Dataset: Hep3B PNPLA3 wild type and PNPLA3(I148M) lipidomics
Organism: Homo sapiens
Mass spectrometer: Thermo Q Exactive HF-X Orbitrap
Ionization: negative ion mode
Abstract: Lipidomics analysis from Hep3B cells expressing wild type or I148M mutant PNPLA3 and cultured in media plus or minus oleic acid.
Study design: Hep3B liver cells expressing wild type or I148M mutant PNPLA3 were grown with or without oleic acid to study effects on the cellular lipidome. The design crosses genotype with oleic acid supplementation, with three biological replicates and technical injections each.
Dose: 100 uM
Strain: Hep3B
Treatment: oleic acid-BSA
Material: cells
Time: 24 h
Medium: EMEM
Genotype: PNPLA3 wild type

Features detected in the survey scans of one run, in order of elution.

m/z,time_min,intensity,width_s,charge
220.1465,15.17,3.7e4,10,-
439.4155,15.18,2.7e5,11,1
425.4000,15.18,2.0e5,12,1
1260.0582,15.18,2.0e5,5,1
1106.7556,15.18,1.6e5,7,1
397.3686,15.18,1.2e5,11,1
372.9014,15.18,1.1e5,6,-
1204.7909,15.18,9.6e4,6,1
748.6192,15.18,8.5e4,11,-
856.6081,15.18,8.4e4,9,-
757.6467,15.18,7.9e4,11,1
739.5550,15.18,7.3e4,5,-
315.2539,15.18,6.7e4,11,-
493.4627,15.18,6.1e4,12,-
624.8680,15.18,5.4e4,13,-
593.5877,15.18,4.9e4,11,1
265.1477,15.18,4.7e4,11,-
212.8814,15.18,4.7e4,14,-
566.5601,15.18,4.4e4,9,-
436.9490,15.18,4.1e4,10,-
525.4702,15.18,4.1e4,10,-
313.2749,15.18,3.7e4,10,-
509.4937,15.20,3.2e5,11,1
523.5094,15.20,2.5e5,10,1
264.9343,15.20,2.2e5,11,-
581.5269,15.20,2.1e5,12,1
395.3893,15.20,2.1e5,6,1
537.5251,15.20,1.8e5,11,1
362.9412,15.20,1.8e5,9,-
325.1841,15.20,1.6e5,65,-
743.5947,15.20,1.6e5,10,1
368.9614,15.20,1.6e5,12,-
682.5287,15.20,1.5e5,8,-
236.1052,15.20,1.5e5,12,-
440.8885,15.20,1.4e5,5,2
551.5409,15.20,1.3e5,11,1
473.2823,15.20,1.3e5,15,1
221.1543,15.20,1.2e5,13,-
288.9365,15.20,1.1e5,11,-
203.0597,15.20,1.0e5,84,-
765.5692,15.20,1.0e5,8,-
336.9416,15.20,1.0e5,9,-
204.9701,15.20,9.6e4,10,-
300.9742,15.20,9.5e4,11,-
334.9971,15.20,7.1e4,8,-
394.8919,15.20,6.8e4,8,-
468.8966,15.20,6.4e4,9,-
754.5764,15.20,6.1e4,12,1
306.9190,15.20,5.7e4,11,-
356.9240,15.20,5.4e4,8,-
1289.8450,15.20,5.3e4,6,1
348.9539,15.20,5.3e4,38,-
773.6417,15.20,5.2e4,12,-
795.4119,15.20,5.0e4,6,-
650.8683,15.20,4.9e4,12,-
369.3374,15.20,4.8e4,11,-
465.4311,15.20,4.7e4,13,-
396.8909,15.20,4.6e4,8,-
257.1758,15.20,4.2e4,16,-
521.4940,15.20,4.1e4,12,-
437.4361,15.20,3.8e4,7,-
728.5999,15.20,3.8e4,12,-
232.9863,15.21,3.5e5,12,-
1028.8695,15.21,3.4e5,11,1
655.5078,15.21,3.3e5,6,1
446.9056,15.21,3.3e5,8,-
709.6466,15.21,2.4e5,11,1
226.9654,15.21,2.3e5,10,1
452.9226,15.21,2.3e5,10,-
304.9139,15.21,2.1e5,10,-
514.8928,15.21,1.8e5,10,-
294.9525,15.21,1.7e5,10,-
411.3844,15.21,1.3e5,11,-
482.3356,15.21,1.1e5,12,-
508.8762,15.21,1.1e5,7,-
666.5113,15.21,9.7e4,18,-
1007.8970,15.21,9.5e4,10,1
404.9291,15.21,9.2e4,9,-
1314.0619,15.21,8.8e4,6,1
332.9217,15.21,8.8e4,8,-
400.9089,15.21,8.7e4,8,-
483.4418,15.21,8.6e4,13,-
409.3111,15.21,8.1e4,12,-
383.3531,15.21,7.6e4,12,-
271.2280,15.21,6.9e4,13,-
214.4364,15.21,6.5e4,6,-
211.0971,15.21,6.3e4,13,-
414.8894,15.21,6.0e4,7,-
482.8766,15.21,5.8e4,10,-
238.9317,15.21,5.5e4,11,-
430.9296,15.21,5.0e4,10,-
462.8799,15.21,4.7e4,10,-
685.5891,15.21,4.7e4,11,-
507.4777,15.21,4.5e4,11,-
420.9061,15.21,4.3e4,9,-
309.1709,15.21,4.2e4,12,-
536.8843,15.21,4.2e4,11,-
328.9036,15.21,4.1e4,8,-
618.8513,15.21,4.1e4,6,-
701.5840,15.23,2.7e5,11,1
708.5473,15.23,1.6e5,6,-
277.1444,15.23,1.4e5,11,-
702.5457,15.23,1.1e5,9,1
846.6696,15.23,9.9e4,16,-
582.8804,15.23,9.2e4,12,-
297.1529,15.23,7.3e4,65,-
255.2328,15.23,6.8e4,11,-
239.0922,15.23,6.5e4,16,-
576.8639,15.23,6.4e4,10,-
761.6053,15.23,5.9e4,11,-
267.0098,15.23,5.9e4,10,-
797.4119,15.23,5.4e4,5,-
243.1600,15.23,5.4e4,15,-
527.3375,15.23,5.3e4,12,-
733.5228,15.23,4.5e4,7,-
1395.8701,15.23,4.4e4,6,-
706.6000,15.23,4.4e4,6,-
248.9725,15.24,2.9e5,46,-
520.9099,15.24,2.2e5,13,-
294.1792,15.24,1.4e5,13,-
565.5564,15.24,1.1e5,10,-
814.6423,15.24,1.0e5,9,1
906.6338,15.24,1.0e5,7,1
579.5723,15.24,8.1e4,11,1
539.5049,15.24,7.3e4,13,-
385.9386,15.24,7.2e4,11,-
485.4197,15.24,7.2e4,13,-
513.4514,15.24,7.1e4,12,1
455.4105,15.24,6.7e4,13,-
1084.7128,15.24,6.6e4,7,1
1340.0679,15.24,6.4e4,4,1
541.4828,15.24,5.5e4,13,-
550.8641,15.24,5.2e4,12,-
402.9846,15.24,4.8e4,10,-
466.8995,15.24,4.7e4,4,-
296.8929,15.24,4.3e4,7,-
766.5735,15.24,4.2e4,5,-
248.9360,15.24,4.1e4,5,-
451.4521,15.24,4.0e4,8,-
457.3883,15.24,4.0e4,14,-
374.9067,15.24,3.9e4,9,-
472.9173,15.24,3.9e4,13,-
497.4580,15.24,3.9e4,14,-
534.8871,15.24,3.7e4,4,-
329.0325,15.26,2.2e5,45,-
527.4667,15.26,2.0e5,14,1
555.4985,15.26,1.2e5,14,1
864.5743,15.26,8.4e4,8,-
727.5997,15.26,7.5e4,11,-
500.4386,15.26,7.4e4,14,-
588.8977,15.26,7.4e4,14,-
248.9759,15.26,6.2e4,9,-
826.5594,15.26,6.0e4,13,-
488.8934,15.26,5.5e4,10,-
250.1088,15.26,5.2e4,12,-
247.8193,15.26,4.5e4,10,-
286.0268,15.26,4.2e4,14,-
679.5078,15.26,4.0e4,4,-
504.9364,15.26,3.9e4,13,-
596.5626,15.27,1.1e5,6,1
970.7188,15.27,9.4e4,4,1
777.5315,15.29,6.2e4,5,-
274.9766,15.29,4.4e4,17,-
1208.7883,15.29,3.8e4,6,-
1068.6873,15.30,7.0e4,8,1
700.6098,15.30,5.0e4,7,-
890.5887,15.30,4.4e4,7,-
870.6690,15.32,3.4e5,7,1
824.6608,15.32,8.3e4,5,1
938.6561,15.32,6.8e4,6,1
664.5498,15.32,4.6e4,5,-
873.6399,15.32,3.8e4,19,-
768.5970,15.33,5.8e4,6,-
1032.7207,15.35,1.4e5,6,1
1187.7503,15.36,9.6e4,14,1
820.5884,15.36,7.9e4,6,-
271.0159,15.41,2.4e5,25,-
869.6781,15.41,1.1e5,19,-
1044.8565,15.41,4.1e4,19,1
212.9104,15.42,1.7e5,48,-
762.6012,15.44,1.8e5,38,-
886.6359,15.44,4.7e4,18,-
846.5648,15.46,8.8e4,8,1
219.8783,15.46,8.6e4,22,-
820.6078,15.46,6.0e4,16,1
218.8775,15.46,5.2e4,23,-
1255.7708,15.46,5.0e4,6,1
1246.7645,15.47,1.1e5,7,1
1132.7721,15.47,5.9e4,6,-
872.6366,15.47,5.3e4,23,-
1075.8849,15.47,4.2e4,19,-
1369.8561,15.49,2.4e5,8,1
846.6233,15.49,2.2e5,31,1
681.5792,15.49,2.1e5,7,1
808.5868,15.49,2.0e5,7,1
840.6578,15.49,1.6e5,7,1
764.6051,15.49,9.3e4,9,1
678.5488,15.49,9.0e4,67,-
944.7040,15.49,8.0e4,5,1
234.9291,15.49,6.6e4,23,-
1058.6986,15.49,5.6e4,5,1
908.6432,15.49,5.0e4,6,-
910.6542,15.49,4.8e4,31,-
657.5615,15.49,3.9e4,7,-
654.5599,15.50,2.3e5,7,-
618.5831,15.50,1.2e5,7,1
1331.8171,15.50,9.8e4,7,1
1437.8425,15.50,5.6e4,8,1
650.5172,15.50,4.9e4,20,-
678.6043,15.52,2.3e5,6,1
747.5959,15.52,1.1e5,4,-
868.6058,15.52,3.9e4,11,1
730.5763,15.53,8.0e4,7,1
958.6273,15.53,6.4e4,6,1
221.8784,15.53,6.1e4,70,-
715.6130,15.53,5.0e4,25,-
825.6339,15.53,4.7e4,13,1
622.5781,15.55,2.0e5,7,1
690.5656,15.55,2.0e5,7,1
719.5872,15.55,7.2e4,23,1
655.5632,15.56,2.1e5,9,1
300.0964,15.56,1.2e5,26,-
752.5492,15.56,7.6e4,9,1
232.9304,15.56,5.3e4,19,-
839.6186,15.56,5.1e4,22,-
275.0763,15.56,4.3e4,22,-
783.6401,15.56,4.1e4,8,-
593.5704,15.56,4.0e4,5,-
628.5441,15.58,2.4e5,7,1
822.6033,15.58,9.5e4,13,1
486.9967,15.58,5.1e4,125,-
314.1123,15.58,4.1e4,20,-
242.9944,15.59,3.9e4,21,-
790.5977,15.61,4.0e4,19,-
868.6443,15.61,3.8e4,17,-
1192.7931,15.63,1.4e5,6,1
866.6288,15.63,9.5e4,21,-
860.5900,15.63,8.0e4,22,1
244.9005,15.63,4.9e4,26,-
1052.6921,15.64,3.2e5,6,1
911.6481,15.64,1.5e5,13,-
1154.7773,15.64,1.4e5,5,1
1084.7119,15.64,7.7e4,5,1
1097.8601,15.64,5.0e4,21,-
827.5978,15.64,4.9e4,4,-
979.6346,15.64,4.6e4,10,-
769.6234,15.67,3.2e5,6,1
244.9852,15.67,1.4e5,520,-
893.6472,15.67,1.3e5,19,-
858.5828,15.67,9.0e4,3,-
703.5903,15.67,7.4e4,9,-
690.2654,15.67,7.0e4,4,-
871.6619,15.67,6.7e4,5,-
758.2015,15.67,5.0e4,4,-
498.1533,15.67,4.9e4,8,-
359.0709,15.67,4.2e4,27,-
595.3256,15.67,4.0e4,5,-
776.6399,15.68,1.5e5,5,-
867.6319,15.68,7.6e4,8,-
690.9298,15.68,5.7e4,5,-
658.4767,15.68,4.4e4,7,-
764.6028,15.70,2.5e5,8,1
808.6669,15.70,2.1e5,7,1
720.5771,15.70,1.5e5,6,1
696.6145,15.70,1.4e5,9,1
294.1791,15.70,8.8e4,23,-
647.4658,15.70,8.3e4,60,-
411.3842,15.70,8.2e4,14,-
990.6457,15.70,7.1e4,8,-
748.6181,15.70,6.2e4,25,-
1163.7511,15.70,6.1e4,12,-
674.4847,15.70,5.6e4,71,-
652.5890,15.72,1.7e5,5,1
592.5673,15.72,1.7e5,6,-
744.5982,15.72,9.9e4,14,-
1130.6283,15.72,8.9e4,16,-
583.5298,15.72,7.8e4,32,-
397.3685,15.72,7.2e4,34,-
302.8315,15.72,6.9e4,16,-
926.6133,15.72,6.3e4,8,-
757.6471,15.72,6.0e4,22,-
857.7509,15.73,2.0e5,12,-
731.6211,15.73,1.7e5,22,-
850.4039,15.73,1.4e5,10,-
473.2822,15.73,1.4e5,22,-
865.0402,15.73,1.3e5,13,-
221.1543,15.73,9.0e4,14,-
1007.8976,15.73,8.3e4,18,-
1075.8850,15.73,8.1e4,9,-
214.4246,15.73,7.7e4,15,-
681.6130,15.73,7.3e4,12,-
791.6098,15.73,5.6e4,5,-
584.5322,15.73,4.9e4,11,-
1670.3534,15.74,3.6e5,9,1
777.6350,15.74,2.8e5,14,1
709.6462,15.74,2.7e5,24,1
677.5448,15.74,2.2e5,66,-
761.6393,15.74,2.0e5,10,1
701.5841,15.74,1.8e5,22,-
1123.6076,15.74,1.4e5,12,1
915.6344,15.74,1.3e5,10,-
649.5136,15.74,1.2e5,67,-
743.5955,15.74,1.1e5,19,-
943.7115,15.74,1.1e5,7,1
977.6769,15.74,9.8e4,11,-
1097.8592,15.74,8.9e4,10,-
796.5873,15.74,8.9e4,13,-
1039.6434,15.74,8.0e4,16,-
207.0882,15.74,7.4e4,19,-
812.5850,15.74,7.1e4,22,-
1191.5943,15.74,6.9e4,17,1
1806.3261,15.74,6.4e4,8,1
462.3227,15.74,6.0e4,12,-
297.1619,15.74,5.7e4,24,-
1095.8533,15.76,2.8e5,13,-
693.6515,15.76,2.6e5,11,1
847.6477,15.76,2.4e5,12,1
971.6560,15.76,1.9e5,11,1
769.5713,15.76,1.9e5,33,-
792.6133,15.76,1.7e5,20,-
1055.6191,15.76,1.7e5,13,1
214.4383,15.76,1.3e5,22,-
1009.6240,15.76,9.7e4,10,1
1197.6102,15.76,7.3e4,21,1
829.5935,15.76,6.6e4,18,-
455.4104,15.76,6.3e4,21,-
1078.6195,15.76,5.7e4,12,-
497.4581,15.76,5.4e4,9,-
214.6699,15.76,5.2e4,12,-
1061.6371,15.77,3.1e5,16,1
874.6675,15.77,1.3e5,15,1
1738.3391,15.77,1.2e5,10,1
214.4186,15.77,6.6e4,15,-
777.5478,15.77,6.2e4,44,-
859.1349,15.77,5.8e4,12,-
513.4514,15.77,4.9e4,9,-
474.2857,15.77,4.6e4,14,-
941.6368,15.79,1.6e5,13,1
811.5825,15.79,1.6e5,10,-
858.5802,15.79,1.4e5,8,-
1076.8863,15.79,7.4e4,12,-
909.6892,15.81,1.1e5,13,-
1051.8268,15.81,9.4e4,7,-
983.8404,15.81,9.0e4,9,1
239.0922,15.81,5.3e4,21,-
723.6262,15.81,4.7e4,14,-
773.6316,15.81,4.6e4,6,-
840.5736,15.82,2.7e5,7,1
1096.8558,15.82,2.0e5,12,-
481.3320,15.82,1.4e5,21,-
1129.6244,15.82,1.3e5,19,-
1586.2642,15.82,6.7e4,6,-
973.6565,15.82,6.1e4,12,-
485.4195,15.82,5.9e4,22,-
916.6415,15.82,5.0e4,8,-
742.5395,15.82,4.3e4,33,-
866.5893,15.83,2.8e5,7,1
747.6161,15.83,2.7e5,28,-
236.1051,15.83,8.1e4,18,-
934.5775,15.83,7.2e4,7,-
1612.2772,15.83,6.9e4,6,-
908.5614,15.83,6.8e4,5,-
582.5301,15.83,5.6e4,22,-
855.6612,15.83,5.5e4,14,-
242.1758,15.83,5.4e4,17,-
1107.6315,15.83,4.7e4,10,-
567.5361,15.83,4.5e4,27,-
1234.7637,15.85,1.1e5,7,1
1399.8663,15.85,1.1e5,5,-
333.0954,15.85,5.1e4,11,-
685.5888,15.85,4.0e4,17,-
846.6005,15.87,3.5e5,7,1
681.5791,15.87,2.3e5,6,1
691.5674,15.87,1.6e5,8,1
1409.8890,15.87,1.3e5,5,1
738.5853,15.87,9.1e4,8,-
670.5991,15.87,8.2e4,6,-
367.2643,15.87,7.8e4,10,-
227.0921,15.87,5.3e4,64,-
493.4623,15.87,4.1e4,13,-
242.9943,15.87,3.9e4,7,-
239.1287,15.87,3.8e4,45,-
654.5598,15.88,3.1e5,6,1
746.5709,15.88,1.7e5,5,-
782.6515,15.88,1.3e5,6,1
750.6267,15.88,7.4e4,5,-
766.5388,15.88,4.9e4,29,-
215.1285,15.88,4.7e4,24,-
778.5620,15.90,1.3e5,10,1
1190.7702,15.90,5.9e4,24,-
816.5728,15.90,4.3e4,34,-
818.6283,15.91,1.3e5,9,1
1198.8053,15.91,1.3e5,5,1
678.6043,15.91,5.7e4,6,-
1077.6066,15.91,3.8e4,9,-
870.6221,15.94,3.2e5,15,1
1222.8030,15.94,1.1e5,7,-
211.0972,15.94,5.2e4,57,-
716.6177,15.94,4.6e4,5,-
845.6666,15.96,4.0e4,8,-
